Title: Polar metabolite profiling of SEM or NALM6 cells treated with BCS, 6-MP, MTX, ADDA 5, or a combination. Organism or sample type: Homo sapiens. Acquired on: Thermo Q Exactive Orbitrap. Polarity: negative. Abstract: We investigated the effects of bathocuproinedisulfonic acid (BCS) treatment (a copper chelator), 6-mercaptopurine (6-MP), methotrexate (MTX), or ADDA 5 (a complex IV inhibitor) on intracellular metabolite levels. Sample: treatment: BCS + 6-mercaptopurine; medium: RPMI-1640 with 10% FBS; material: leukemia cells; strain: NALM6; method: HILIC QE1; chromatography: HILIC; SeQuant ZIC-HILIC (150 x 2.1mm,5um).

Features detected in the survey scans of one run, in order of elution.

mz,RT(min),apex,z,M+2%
321.073,2.27,1.8e6,-,-
300.046,2.27,1.7e6,1,-
163.077,2.27,1.7e6,-,-
274.066,2.27,1.7e6,-,-
137.072,2.27,1.7e6,-,-
381.982,2.27,1.7e6,-,-
820.573,2.27,1.7e6,-,-
246.089,2.27,1.7e6,-,-
219.078,2.27,1.6e6,-,-
366.023,2.27,1.6e6,1,-
547.955,2.27,1.6e6,1,-
550.079,2.27,1.6e6,1,-
526.167,2.27,1.5e6,1,-
214.145,2.27,1.5e6,-,-
304.041,2.27,1.5e6,-,-
534.084,2.27,1.5e6,1,-
519.070,2.27,1.5e6,-,-
527.035,2.27,1.5e6,1,-
229.959,2.27,1.4e6,-,-
157.087,2.27,1.4e6,-,-
428.003,2.27,1.4e6,-,-
430.073,2.27,1.3e6,-,-
428.057,2.27,1.3e6,-,-
183.103,2.27,1.3e6,-,-
173.118,2.27,1.3e6,-,-
400.062,2.27,1.2e6,-,-
600.106,2.27,1.2e6,1,-
392.057,2.27,1.2e6,-,-
275.068,2.27,1.2e6,-,-
438.992,2.27,1.2e6,1,-
295.899,2.27,1.1e6,-,-
252.100,2.27,1.1e6,-,-
149.010,2.27,1.1e6,-,-
390.041,2.27,1.0e6,-,-
331.142,2.27,1.0e6,-,-
255.061,2.27,1.0e6,-,-
429.088,2.27,1.0e6,-,-
414.078,2.27,1.0e6,-,-
403.127,2.27,9.9e5,-,-
320.089,2.27,9.8e5,-,-
543.031,2.27,9.6e5,-,-
180.031,2.27,9.6e5,-,-
661.058,2.27,9.5e5,1,-
445.083,2.27,9.3e5,-,-
256.073,2.27,9.2e5,-,-
301.131,2.27,9.2e5,-,-
290.061,2.27,9.1e5,1,-
344.036,2.27,8.8e5,-,-
200.998,2.27,8.7e5,-,-
557.046,2.27,8.5e5,1,-
168.030,2.27,8.5e5,-,-
243.089,2.27,8.5e5,-,-
276.012,2.27,8.3e5,-,-
521.117,2.27,8.1e5,1,-
167.038,2.27,8.0e5,-,-
265.084,2.27,7.9e5,-,-
241.145,2.27,7.9e5,-,-
293.079,2.27,7.5e5,-,-
386.083,2.27,7.5e5,-,-
315.111,2.27,7.3e5,-,-
504.073,2.27,7.3e5,1,-
170.986,2.27,7.3e5,-,-
224.039,2.27,7.2e5,-,-
561.095,2.27,7.1e5,-,-
529.050,2.27,7.0e5,-,-
256.156,2.27,6.9e5,-,-
351.004,2.27,6.8e5,-,-
229.977,2.27,6.8e5,-,-
364.991,2.27,6.6e5,-,-
327.056,2.27,6.6e5,-,-
381.041,2.27,6.4e5,-,-
167.005,2.27,6.4e5,-,-
153.092,2.27,6.4e5,-,-
111.020,2.27,6.2e5,-,-
350.046,2.27,6.2e5,-,-
317.126,2.27,6.1e5,-,-
325.131,2.27,6.1e5,-,-
421.018,2.27,6.1e5,-,-
287.051,2.27,6.0e5,-,-
337.069,2.27,6.0e5,-,-
309.073,2.27,6.0e5,-,-
522.084,2.27,6.0e5,-,-
278.033,2.27,6.0e5,-,-
442.073,2.27,5.9e5,-,-
137.007,2.27,5.9e5,-,-
199.098,2.27,5.8e5,-,-
327.082,2.27,5.8e5,-,-
201.982,2.27,5.7e5,-,-
145.087,2.27,5.2e5,-,-
243.160,2.27,5.0e5,-,-
217.977,2.27,5.0e5,-,-
248.105,2.27,5.0e5,-,-
328.041,2.27,4.9e5,-,-
435.063,2.27,4.9e5,-,-
518.981,2.27,4.9e5,-,-
443.039,2.27,4.9e5,-,-
561.970,2.27,4.8e5,-,-
312.073,2.27,4.8e5,-,-
304.023,2.27,4.8e5,-,-
159.103,2.27,4.6e5,-,-
